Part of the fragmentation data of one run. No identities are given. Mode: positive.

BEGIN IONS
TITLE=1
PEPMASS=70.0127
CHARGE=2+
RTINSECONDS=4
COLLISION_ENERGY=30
40.4941 40
42.0339 397
49.4994 259
56.9648 925
58.5046 836
61.0073 81
67.5099 999
70.0126 640
74.5178 49
76.5152 122
79.0179 883
86.0257 45
88.0231 99
END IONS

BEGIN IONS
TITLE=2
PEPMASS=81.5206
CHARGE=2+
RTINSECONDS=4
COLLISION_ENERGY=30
41.0387 90
42.0339 178
49.4994 83
53.0387 148
56.9649 427
58.5046 486
61.0073 55
67.5099 582
70.0126 667
76.5152 72
79.0179 999
79.0543 59
86.0258 53
88.0232 120
99.0335 44
END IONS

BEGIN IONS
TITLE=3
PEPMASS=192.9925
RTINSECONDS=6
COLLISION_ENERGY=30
61.0107 80
102.9971 135
121.0077 999
132.9583 53
139.0182 446
148.9720 124
192.9925 590
END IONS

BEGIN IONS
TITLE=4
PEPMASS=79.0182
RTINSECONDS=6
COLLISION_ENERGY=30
42.0339 11
49.4994 10
56.9649 27
58.5046 24
61.0107 45
62.0185 8
63.9978 69
67.5099 20
70.0126 40
79.0210 999
END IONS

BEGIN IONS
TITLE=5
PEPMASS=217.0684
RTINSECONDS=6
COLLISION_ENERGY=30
56.9648 71
98.9754 999
116.9860 268
132.9579 72
134.9966 43
143.0017 78
144.0241 62
155.9740 60
174.9687 85
217.0716 990
END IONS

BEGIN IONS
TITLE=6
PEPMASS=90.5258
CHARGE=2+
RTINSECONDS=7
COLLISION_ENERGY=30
42.0339 182
44.0495 221
56.9648 141
58.5046 92
67.5099 108
70.0126 332
72.0807 74
72.9372 318
77.9988 399
78.9989 120
79.0179 548
87.0040 492
88.0042 999
89.0017 86
97.0095 164
99.5122 74
113.9637 120
115.9640 115
END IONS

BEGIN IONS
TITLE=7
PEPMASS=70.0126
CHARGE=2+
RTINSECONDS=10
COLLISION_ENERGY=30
40.4941 46
42.0339 432
49.4993 290
56.9648 957
58.5046 908
61.0073 94
67.5099 999
70.0126 623
74.5177 47
76.5152 119
79.0179 860
88.0231 99
END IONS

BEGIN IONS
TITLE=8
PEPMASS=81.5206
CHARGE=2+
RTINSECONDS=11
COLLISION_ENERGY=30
41.0386 97
42.0339 239
49.4994 192
53.0387 168
56.9649 540
58.5046 522
61.0073 129
67.5099 535
70.0126 778
76.5153 64
79.0179 999
79.0542 63
79.5198 45
86.0257 41
88.0231 104
END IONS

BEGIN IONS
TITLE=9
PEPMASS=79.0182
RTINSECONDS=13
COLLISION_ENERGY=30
42.0339 9
56.9648 22
58.5046 24
61.0107 44
62.0186 6
63.9977 67
67.5099 26
70.0126 38
79.0210 999
END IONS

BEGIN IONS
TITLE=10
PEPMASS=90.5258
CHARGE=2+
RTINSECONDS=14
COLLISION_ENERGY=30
42.0339 250
44.0495 337
56.9649 244
58.5046 151
61.0072 135
67.5100 141
70.0126 628
72.0808 119
72.9372 664
77.9988 545
78.9989 207
79.0178 863
87.0040 581
88.0042 999
97.0094 131
113.9636 202
115.9641 129
133.9745 88
END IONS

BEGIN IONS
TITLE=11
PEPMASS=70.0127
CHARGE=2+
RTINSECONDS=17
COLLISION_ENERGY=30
42.0339 285
49.4993 109
56.9648 652
58.5046 688
67.5099 999
70.0126 456
74.5178 52
76.5152 130
79.0179 728
86.0257 46
88.0231 84
END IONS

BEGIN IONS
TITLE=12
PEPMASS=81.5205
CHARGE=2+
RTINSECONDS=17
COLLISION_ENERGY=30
40.9873 159
41.0386 86
42.0339 225
49.4993 178
53.0387 136
56.9648 525
58.5046 491
58.9978 50
61.0073 123
62.0238 150
67.5099 509
70.0126 774
71.0291 353
76.5153 57
79.0179 999
79.0543 45
88.0231 107
100.0244 269
END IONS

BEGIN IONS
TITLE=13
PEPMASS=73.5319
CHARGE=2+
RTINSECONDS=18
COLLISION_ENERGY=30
50.5158 53
59.5211 44
62.0238 734
62.5243 66
71.0291 999
71.5296 99
82.0138 44
END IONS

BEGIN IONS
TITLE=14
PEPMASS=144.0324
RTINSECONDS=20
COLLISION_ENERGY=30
82.9978 72
101.0083 973
102.0092 277
103.0058 190
119.0189 999
120.0199 290
121.0163 172
125.0257 43
126.0216 109
137.0296 47
144.0323 170
END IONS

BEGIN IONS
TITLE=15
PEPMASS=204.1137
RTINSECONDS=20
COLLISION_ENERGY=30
82.9980 55
101.0084 999
102.0093 297
103.0058 199
119.0190 969
120.0200 334
121.0163 199
143.0191 126
143.0554 113
144.0203 58
144.0567 69
161.0298 424
161.0659 373
162.0312 204
162.0674 210
163.0273 110
163.0630 81
179.0405 81
END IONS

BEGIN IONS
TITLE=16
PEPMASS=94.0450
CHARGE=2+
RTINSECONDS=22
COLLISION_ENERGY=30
62.0238 460
62.5243 56
71.0292 999
71.5298 120
72.0279 46
73.5319 204
78.0369 42
80.0345 40
82.5153 85
82.5371 387
83.0378 67
END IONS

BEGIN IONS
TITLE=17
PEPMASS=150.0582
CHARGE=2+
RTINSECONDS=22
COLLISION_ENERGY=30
57.0335 308
81.0335 263
82.0138 230
85.0286 223
86.0361 283
90.5289 247
100.0246 263
104.5264 406
109.0287 238
111.5340 274
113.5317 969
120.5396 893
122.5371 440
123.0166 270
129.5449 999
130.0461 229
138.5504 223
141.0270 289
END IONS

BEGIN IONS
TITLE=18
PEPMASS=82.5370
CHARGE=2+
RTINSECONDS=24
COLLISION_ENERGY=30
40.9873 252
42.0339 76
49.4993 59
56.9649 137
58.5047 124
58.9978 43
62.0238 574
62.5243 46
67.5099 77
70.0126 149
71.0292 999
71.5300 93
72.0278 41
73.5319 106
79.0179 143
80.0344 46
82.5371 175
100.0244 234
END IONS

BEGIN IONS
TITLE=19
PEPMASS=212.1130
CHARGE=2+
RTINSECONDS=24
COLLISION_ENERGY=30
70.0652 999
84.0808 873
98.9756 98
109.0285 102
113.0082 78
116.0707 256
144.1020 264
166.0350 256
166.0712 103
169.0653 88
184.0457 401
184.0809 162
187.0751 98
230.0508 70
230.0864 320
231.0587 94
231.0844 106
281.1336 106
END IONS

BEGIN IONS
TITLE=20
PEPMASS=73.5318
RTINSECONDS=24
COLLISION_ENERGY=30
50.5158 57
56.0576 68
59.5211 71
62.0238 549
62.5243 49
71.0291 999
71.5296 100
END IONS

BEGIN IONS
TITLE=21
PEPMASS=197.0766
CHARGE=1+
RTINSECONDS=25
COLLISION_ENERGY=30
70.0652 250
114.1277 50
170.0665 54
197.0768 999
END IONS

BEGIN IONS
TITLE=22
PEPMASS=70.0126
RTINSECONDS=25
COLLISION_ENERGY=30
41.0387 236
42.0339 488
49.4994 407
56.9649 999
58.5046 994
61.0073 107
67.5100 703
70.0129 544
END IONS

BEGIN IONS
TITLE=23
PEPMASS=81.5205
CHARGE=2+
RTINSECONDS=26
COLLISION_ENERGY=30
42.0339 257
49.4994 202
53.0387 131
56.9648 592
58.5046 595
61.0073 132
67.5099 571
70.0126 795
71.0292 46
76.5152 62
77.0205 47
79.0179 999
86.0257 61
88.0231 101
100.0244 51
END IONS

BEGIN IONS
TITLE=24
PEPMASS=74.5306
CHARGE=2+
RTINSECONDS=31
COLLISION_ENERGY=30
50.5158 58
59.5211 54
62.0239 544
62.5244 114
63.0226 126
71.0292 999
71.5298 212
72.0278 210
END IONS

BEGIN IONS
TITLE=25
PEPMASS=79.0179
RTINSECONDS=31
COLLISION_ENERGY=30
40.4940 13
42.0339 102
49.4994 70
56.9649 213
58.5046 166
61.0074 54
61.0108 56
63.9978 82
67.5099 144
70.0126 308
76.5152 21
79.0218 999
END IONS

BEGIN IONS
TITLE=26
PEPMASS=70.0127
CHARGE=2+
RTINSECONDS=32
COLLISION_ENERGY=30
41.0386 74
42.0339 392
49.4993 346
56.9648 807
58.5046 999
61.0073 94
67.5099 646
70.0127 661
76.5152 55
79.0178 700
88.0231 71
END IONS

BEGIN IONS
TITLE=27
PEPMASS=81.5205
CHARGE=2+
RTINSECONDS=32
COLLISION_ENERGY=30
42.0339 231
49.4993 200
56.9648 537
58.5046 710
61.0073 126
67.5099 440
70.0126 999
79.0179 976
88.0231 84
END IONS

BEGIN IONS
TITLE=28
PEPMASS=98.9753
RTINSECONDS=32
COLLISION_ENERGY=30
56.9648 999
82.0137 41
98.9753 674
END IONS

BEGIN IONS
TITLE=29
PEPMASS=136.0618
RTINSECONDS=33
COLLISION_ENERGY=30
119.0355 6
136.0618 999
END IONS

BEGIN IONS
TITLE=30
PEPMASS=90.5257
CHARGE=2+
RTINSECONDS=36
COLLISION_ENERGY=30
42.0339 90
44.0495 999
49.4993 48
56.9648 112
58.5046 100
61.0073 81
67.5099 57
70.0126 405
73.0842 53
77.9988 178
79.0179 363
87.0040 160
88.0043 133
113.9638 59
END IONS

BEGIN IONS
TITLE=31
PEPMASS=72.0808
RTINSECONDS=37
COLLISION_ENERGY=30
55.0543 87
72.0808 999
END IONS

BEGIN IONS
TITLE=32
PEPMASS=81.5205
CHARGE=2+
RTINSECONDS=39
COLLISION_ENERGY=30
41.0387 59
42.0339 255
49.4994 186
53.0387 95
56.9648 587
58.5046 578
61.0073 150
67.5099 532
70.0126 875
71.0292 61
76.5152 53
79.0179 999
86.0257 49
88.0231 93
END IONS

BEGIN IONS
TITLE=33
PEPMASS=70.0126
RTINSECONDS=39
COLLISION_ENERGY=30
40.4941 45
41.0386 165
42.0339 459
49.4994 340
56.9648 983
58.5046 999
61.0073 81
67.5100 899
70.0127 542
END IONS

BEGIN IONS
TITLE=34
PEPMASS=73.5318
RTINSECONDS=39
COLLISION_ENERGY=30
50.5158 42
59.5211 62
62.0238 424
71.0291 999
71.5297 103
END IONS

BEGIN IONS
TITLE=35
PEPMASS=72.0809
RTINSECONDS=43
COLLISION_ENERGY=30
55.0543 71
72.0808 999
END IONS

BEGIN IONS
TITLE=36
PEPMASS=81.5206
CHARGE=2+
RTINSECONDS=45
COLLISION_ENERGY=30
41.0386 100
42.0339 194
49.4993 133
53.0387 97
56.9648 423
58.5046 599
61.0073 66
67.5099 550
70.0126 790
76.5152 62
79.0179 999
88.0231 104
END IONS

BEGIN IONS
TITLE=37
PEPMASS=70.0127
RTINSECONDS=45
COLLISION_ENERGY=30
40.4941 57
41.0386 217
42.0339 455
49.4994 353
56.9649 999
58.5046 963
61.0073 70
67.5099 919
70.0127 522
END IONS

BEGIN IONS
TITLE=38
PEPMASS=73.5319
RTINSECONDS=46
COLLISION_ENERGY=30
50.5158 42
56.0496 43
59.5211 70
62.0238 390
71.0291 999
71.5298 102
END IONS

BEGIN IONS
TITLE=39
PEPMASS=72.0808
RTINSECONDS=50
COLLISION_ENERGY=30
55.0543 72
72.0808 999
END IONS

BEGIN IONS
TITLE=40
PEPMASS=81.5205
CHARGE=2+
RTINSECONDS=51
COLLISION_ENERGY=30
41.0387 119
42.0339 178
49.4994 101
53.0387 150
56.9649 414
58.5046 524
61.0073 60
67.5099 556
70.0126 664
76.5152 66
79.0179 999
79.0543 109
86.0257 50
88.0232 118
END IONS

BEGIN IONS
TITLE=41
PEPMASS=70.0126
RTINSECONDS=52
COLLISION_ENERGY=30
41.0386 121
42.0339 277
49.4993 106
56.9648 687
58.5046 706
67.5099 999
70.0126 370
END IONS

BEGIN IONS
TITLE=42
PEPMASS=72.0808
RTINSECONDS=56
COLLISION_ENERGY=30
55.0543 58
72.0807 999
END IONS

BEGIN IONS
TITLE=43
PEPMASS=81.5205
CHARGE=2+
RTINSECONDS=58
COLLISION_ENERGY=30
41.0386 159
42.0339 236
49.4993 181
53.0387 190
56.9648 490
58.5046 494
61.0073 139
67.5099 460
70.0126 770
76.5153 57
79.0179 999
79.0543 102
88.0231 102
END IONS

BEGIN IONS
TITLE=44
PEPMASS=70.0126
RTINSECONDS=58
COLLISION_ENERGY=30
41.0387 96
42.0339 259
49.4993 108
56.9648 634
58.5046 625
67.5099 999
70.0127 345
END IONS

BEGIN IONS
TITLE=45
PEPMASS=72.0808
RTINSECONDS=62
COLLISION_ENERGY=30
55.0543 63
72.0808 999
END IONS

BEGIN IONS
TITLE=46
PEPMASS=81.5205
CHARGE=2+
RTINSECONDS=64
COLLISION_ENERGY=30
41.0386 155
42.0339 231
49.4993 190
53.0387 219
56.9648 519
58.5046 483
61.0073 118
67.5099 503
70.0126 765
76.5152 56
79.0179 999
79.0542 79
86.0256 52
88.0231 119
END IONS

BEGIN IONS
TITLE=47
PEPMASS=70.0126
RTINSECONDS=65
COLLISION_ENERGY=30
40.4940 42
41.0386 147
42.0339 428
49.4993 279
56.9648 953
58.5046 842
61.0073 61
67.5099 999
70.0127 469
END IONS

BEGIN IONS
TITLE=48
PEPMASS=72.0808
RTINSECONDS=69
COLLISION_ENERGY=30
55.0543 60
72.0808 999
END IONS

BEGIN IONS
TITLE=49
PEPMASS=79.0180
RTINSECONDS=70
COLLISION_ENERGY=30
42.0339 13
56.9649 27
58.5046 24
61.0107 45
62.0186 7
63.9978 68
67.5100 23
70.0126 43
79.0211 999
END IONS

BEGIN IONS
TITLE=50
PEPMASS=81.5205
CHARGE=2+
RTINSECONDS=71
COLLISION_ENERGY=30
41.0386 146
42.0339 229
49.4993 215
53.0387 211
56.9648 482
58.5046 484
61.0073 132
67.5099 436
70.0126 794
76.5152 49
79.0179 999
79.0542 72
86.0256 49
88.0232 111
END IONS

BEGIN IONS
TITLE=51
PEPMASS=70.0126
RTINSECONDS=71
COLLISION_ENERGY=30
41.0386 78
42.0339 261
49.4993 99
56.9648 645
58.5046 630
67.5099 999
70.0126 342
END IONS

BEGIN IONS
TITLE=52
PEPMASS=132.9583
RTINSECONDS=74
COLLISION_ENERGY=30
74.0238 48
86.0965 999
87.0997 72
132.9584 256
END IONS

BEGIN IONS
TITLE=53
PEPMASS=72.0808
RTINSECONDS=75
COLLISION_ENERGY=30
55.0543 62
72.0808 999
END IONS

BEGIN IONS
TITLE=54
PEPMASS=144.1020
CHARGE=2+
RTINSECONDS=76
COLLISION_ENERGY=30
58.0652 12
71.0491 10
72.0808 36
84.0808 12
86.0964 9
98.0600 12
99.0441 34
119.0191 17
120.0196 7
121.0076 109
121.6150 11
126.1279 16
127.0390 19
139.0182 67
144.1017 999
162.0341 21
163.0182 57
181.0287 23
END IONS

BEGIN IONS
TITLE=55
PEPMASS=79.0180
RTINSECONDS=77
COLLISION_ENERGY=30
42.0339 13
56.9648 26
58.5046 24
61.0107 44
62.0185 7
63.9978 62
67.5099 24
70.0126 45
79.0210 999
END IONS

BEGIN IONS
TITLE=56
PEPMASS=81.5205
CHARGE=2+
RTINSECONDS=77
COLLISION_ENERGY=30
41.0386 108
42.0339 175
49.4993 91
53.0387 203
56.9648 399
58.5046 477
67.5099 537
70.0126 662
76.5153 63
79.0179 999
79.0543 50
86.0256 53
88.0231 110
END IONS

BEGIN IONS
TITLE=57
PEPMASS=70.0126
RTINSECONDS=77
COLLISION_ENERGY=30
41.0387 82
42.0339 288
49.4993 111
56.9648 707
58.5046 733
67.5099 999
70.0127 388
END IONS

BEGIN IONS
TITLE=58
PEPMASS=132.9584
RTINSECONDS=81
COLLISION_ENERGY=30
86.0965 999
87.0998 77
90.9477 45
132.9584 278
END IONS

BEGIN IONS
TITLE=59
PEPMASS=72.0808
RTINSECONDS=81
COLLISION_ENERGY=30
55.0544 65
72.0808 999
END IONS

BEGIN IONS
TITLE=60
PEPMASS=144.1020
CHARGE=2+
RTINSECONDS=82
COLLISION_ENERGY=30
58.0652 12
71.0492 12
72.0809 148
84.0808 11
86.0964 9
98.0600 11
99.0441 37
119.0190 14
120.0198 9
121.0076 126
121.6152 11
126.1279 20
127.0392 20
139.0183 85
144.1019 999
162.0342 27
163.0183 68
181.0289 29
END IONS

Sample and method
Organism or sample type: Medicago sativa (alfalfa silage)
Acquired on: Thermo Orbitrap Exploris 120
Study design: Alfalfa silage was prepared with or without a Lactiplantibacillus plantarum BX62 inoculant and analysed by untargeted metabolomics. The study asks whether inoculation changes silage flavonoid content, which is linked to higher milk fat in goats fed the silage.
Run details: material: alfalfa silage; treatment: no inoculation (water spray control); method: positive mode; sample source: CK Silage; chromatography: Reversed phase; Phenomenex Kinetex HILIC (50 x 2.1 mm, 2.6 μm)
Project: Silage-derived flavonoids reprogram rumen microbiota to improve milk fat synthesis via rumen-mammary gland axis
